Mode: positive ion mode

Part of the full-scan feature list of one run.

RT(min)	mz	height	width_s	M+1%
5.52	331.081	2.7e1	4	-
5.52	745.202	2.0e1	5	-
5.52	565.170	8.1e0	8	-
5.52	179.079	5.1e0	4	-
5.52	236.169	5.1e0	7	-
5.53	720.226	3.4e1	7	-
5.53	515.151	3.2e1	3	-
5.53	110.015	1.2e1	5	-
5.53	492.122	1.0e1	7	-
5.54	609.289	1.0e1	4	-
5.54	680.197	7.1e0	4	-
5.56	802.229	4.1e1	2	-
5.56	835.273	1.9e1	2	-
5.56	143.957	1.3e1	7	-
5.57	317.242	1.0e1	2	-
5.57	182.991	8.1e0	13	-
5.58	111.988	1.9e1	8	-
5.59	139.987	1.0e1	7	-
5.59	117.960	9.1e0	6	-
5.59	130.011	7.4e0	4	-
5.61	158.000	1.7e1	3	-
5.61	114.976	8.4e0	3	-
5.61	112.020	2.5e1	4	-
5.62	102.011	5.8e0	3	-
5.63	126.962	7.1e0	6	-
5.63	142.954	4.1e0	3	-
5.64	491.124	9.5e0	3	-
5.66	100.509	1.8e1	8	-
5.68	159.961	1.9e1	6	-
5.68	236.168	4.1e0	6	-
5.69	111.985	2.0e1	4	-
5.69	126.953	5.3e0	6	-
5.70	515.245	2.2e1	5	-
5.71	110.018	2.4e1	14	-
5.71	156.971	1.9e1	2	-
5.71	693.228	7.2e0	5	-
5.72	171.992	1.5e1	4	-
5.72	207.161	1.2e1	4	-
5.72	111.519	8.1e0	6	-
5.72	142.960	7.1e0	2	-
5.72	113.012	3.0e0	6	-
5.73	169.976	2.1e1	6	-
5.73	111.981	1.9e1	12	-
5.75	285.172	1.0e1	5	-
5.76	331.204	6.1e0	3	-
5.77	275.895	4.9e0	5	-
5.78	157.999	1.8e1	3	-
5.78	171.995	1.8e1	6	-
5.79	154.987	1.6e1	8	-
5.79	114.972	1.4e1	5	-
5.79	182.985	1.2e1	2	-
5.80	111.522	1.3e1	4	-
5.80	493.126	1.1e1	9	-
5.80	945.195	3.0e0	4	-
5.81	156.978	2.0e1	4	-
5.81	149.954	1.0e1	9	-
5.81	117.960	7.1e0	3	-
5.81	149.017	6.1e0	5	-
5.82	110.017	1.7e1	5	-
5.84	112.018	2.2e1	6	-
5.84	227.026	2.0e1	5	-
5.84	165.023	7.1e0	4	-
5.85	117.965	1.0e1	4	-
5.87	102.013	7.7e0	3	-
5.88	171.150	1.2e1	4	-
5.89	121.033	1.4e1	4	-
5.92	100.505	1.4e1	3	-
5.92	111.521	7.1e0	9	-
5.93	171.991	1.7e1	4	-
5.94	112.958	1.8e1	5	-
5.94	130.001	8.4e0	3	-
5.94	1027.322	6.1e0	3	-
5.96	115.961	1.2e1	7	-
5.97	236.940	8.1e0	5	-
5.99	115.966	2.3e1	5	-
5.99	1123.122	1.0e1	4	-
6.00	100.509	1.3e1	5	-
6.00	158.002	2.5e1	3	-
6.00	285.217	9.1e0	4	-
6.01	1209.243	5.1e0	4	-
6.02	156.974	1.8e1	4	-
6.05	775.198	3.1e1	3	-
6.05	631.164	2.4e1	5	-
6.05	699.202	3.3e1	3	-
6.05	110.018	2.1e1	27	-
6.06	660.205	1.4e1	4	-
6.07	156.972	1.4e1	6	-
6.07	313.903	5.1e0	5	-
6.08	141.961	4.2e1	6	-
6.08	158.003	1.8e1	3	-
6.09	527.142	1.7e1	4	-
6.09	159.967	1.6e1	8	-
6.09	171.995	1.5e1	11	-
6.09	129.953	4.1e0	6	-
6.11	126.956	6.1e0	5	-
6.11	629.136	2.5e1	3	-
6.11	187.966	4.1e0	3	-
6.13	117.961	1.0e1	3	-
6.13	630.127	1.0e1	2	-
6.13	111.520	8.1e0	8	-
6.14	137.982	3.0e0	6	-
6.16	131.969	4.2e0	6	-
6.17	211.125	6.1e0	3	-
6.20	143.958	1.1e1	4	-
6.21	823.335	2.6e1	4	-
6.22	171.997	1.9e1	7	-
6.22	159.969	1.6e1	7	-
6.22	117.935	1.1e1	5	-
6.22	111.983	2.1e1	3	-
6.22	102.014	1.3e1	4	-
6.24	147.966	5.1e0	8	-
6.25	342.314	3.1e1	4	-
6.27	287.059	4.1e1	4	-
6.27	171.994	1.4e1	3	-
6.27	117.967	8.1e0	9	-
6.28	689.204	1.0e1	6	-
6.28	690.216	9.1e0	5	-
6.30	430.131	4.2e1	3	-
6.31	115.964	1.6e1	16	-
6.32	179.143	1.4e1	5	-
6.33	112.957	1.5e1	6	-
6.33	184.990	1.0e1	5	-
6.33	171.996	2.2e1	9	-
6.33	475.130	1.0e1	3	-
6.34	982.946	5.1e0	5	-
6.35	111.984	2.2e1	4	-
6.35	457.117	1.5e1	4	-
6.36	112.514	5.1e0	4	-
6.38	154.989	2.1e1	7	-
6.38	111.987	2.2e1	8	-
6.39	110.018	2.5e1	19	-
6.39	157.999	2.3e1	5	-
6.39	111.516	1.2e1	6	-
6.40	144.986	6.1e0	4	-
6.42	113.022	6.4e0	5	-
6.44	195.137	2.1e1	5	-
6.44	208.937	5.1e0	4	-
6.44	159.966	1.8e1	7	-
6.44	112.521	8.1e0	8	-
6.49	141.000	6.1e0	5	-
6.50	112.016	3.4e1	45	-
6.51	160.968	3.0e0	3	-
6.53	169.980	2.0e1	3	-
6.54	158.001	2.0e1	6	-
6.54	130.009	1.1e1	10	-
6.54	111.517	7.1e0	4	-
6.55	145.933	1.8e1	4	-
6.55	100.509	1.7e1	16	-
6.55	154.993	1.3e1	7	-
6.55	143.047	4.1e0	6	-
6.57	110.020	2.1e1	4	-
6.57	142.977	6.1e0	4	-
6.58	100.012	6.1e0	4	-
6.59	143.955	1.3e1	7	-
6.59	101.010	6.1e0	3	-
6.60	114.974	1.2e1	4	-
6.60	801.294	1.1e1	6	-
6.60	567.302	8.1e0	4	-
6.61	159.964	1.8e1	6	-
6.61	208.950	4.1e0	8	-
6.63	169.978	2.1e1	4	-
6.64	117.933	9.1e0	5	-
6.64	102.093	4.1e0	3	-
6.64	104.501	2.0e0	6	-
6.65	243.884	3.0e0	5	-
6.66	129.952	5.1e0	6	-
6.67	114.973	1.6e1	4	-
6.67	100.511	1.4e1	5	-
6.69	690.337	3.0e0	4	-
6.70	104.501	2.0e0	6	-
6.71	163.085	3.0e0	3	-
6.71	114.969	1.6e1	5	-
6.71	303.885	9.9e0	4	-
6.72	111.983	2.3e1	8	-
6.73	159.960	1.4e1	7	-
6.73	131.977	4.5e0	3	-
6.74	262.861	5.1e0	4	-
6.75	169.973	1.7e1	5	-
6.75	171.998	1.5e1	8	-
6.76	112.014	2.8e1	5	-
6.76	176.974	7.1e0	4	-
6.76	1016.969	2.0e0	5	-
6.76	179.068	4.1e0	5	-
6.78	100.509	1.6e1	7	-
6.78	130.004	9.1e0	11	-
6.78	127.972	5.1e0	5	-
6.78	102.130	4.1e0	3	-
6.79	156.963	1.6e1	5	-
6.79	165.987	7.7e0	4	-
6.79	643.142	4.1e0	4	-
6.79	163.092	3.0e0	4	-
6.81	125.970	3.0e0	4	-
6.81	109.021	3.0e0	7	-
6.81	877.244	3.0e0	3	-
6.82	140.986	6.1e0	4	-
6.84	143.964	1.3e1	4	-
6.85	159.967	1.8e1	8	-
6.85	171.993	1.7e1	22	-
6.85	130.010	9.1e0	7	-
6.85	208.945	6.6e0	8	-
